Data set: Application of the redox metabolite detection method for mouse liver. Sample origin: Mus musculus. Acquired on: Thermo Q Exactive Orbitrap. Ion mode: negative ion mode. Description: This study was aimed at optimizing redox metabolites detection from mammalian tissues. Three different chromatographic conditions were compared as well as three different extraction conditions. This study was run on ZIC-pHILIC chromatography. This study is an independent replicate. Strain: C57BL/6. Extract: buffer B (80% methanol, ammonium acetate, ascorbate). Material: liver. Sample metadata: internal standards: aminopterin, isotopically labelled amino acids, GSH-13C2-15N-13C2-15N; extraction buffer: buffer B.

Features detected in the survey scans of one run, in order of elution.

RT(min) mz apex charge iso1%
20.26 398.793 1.1e5 - -
20.27 235.122 6.5e4 - -
20.27 165.031 2.4e4 - -
20.27 221.891 2.4e4 - -
20.29 480.738 1.0e5 - -
20.29 134.048 5.3e4 - -
20.29 150.960 2.6e4 - -
20.29 155.072 2.5e4 - -
20.29 127.040 2.4e4 - -
20.29 199.134 2.0e4 - -
20.31 536.704 4.7e4 - -
20.32 538.701 3.4e4 - -
20.32 141.019 2.3e4 - -
20.34 220.147 3.3e4 - -
20.34 161.953 2.2e4 - -
20.34 392.775 2.1e4 - -
20.39 618.652 4.8e4 - -
20.39 482.736 3.7e4 - -
20.39 232.905 2.9e4 - -
20.42 496.712 1.2e5 - -
20.42 416.764 6.6e4 - -
20.42 320.844 4.2e4 - -
20.42 580.694 3.2e4 - -
20.44 139.976 1.4e5 - -
20.44 458.756 2.7e4 - -
20.44 169.098 2.3e4 - -
20.47 360.798 8.4e4 - -
20.47 134.970 2.8e4 - -
20.47 118.964 2.6e4 - -
20.49 636.624 2.7e4 - -
20.52 216.916 1.1e5 - -
20.52 200.903 3.4e4 - -
20.52 718.608 2.6e4 - -
20.52 598.667 2.6e4 - -
20.52 218.914 2.3e4 - -
20.54 414.766 1.4e5 - -
20.54 512.686 7.9e4 - -
20.54 162.948 6.2e4 - -
20.54 734.581 2.5e4 - -
20.56 430.740 9.8e4 - -
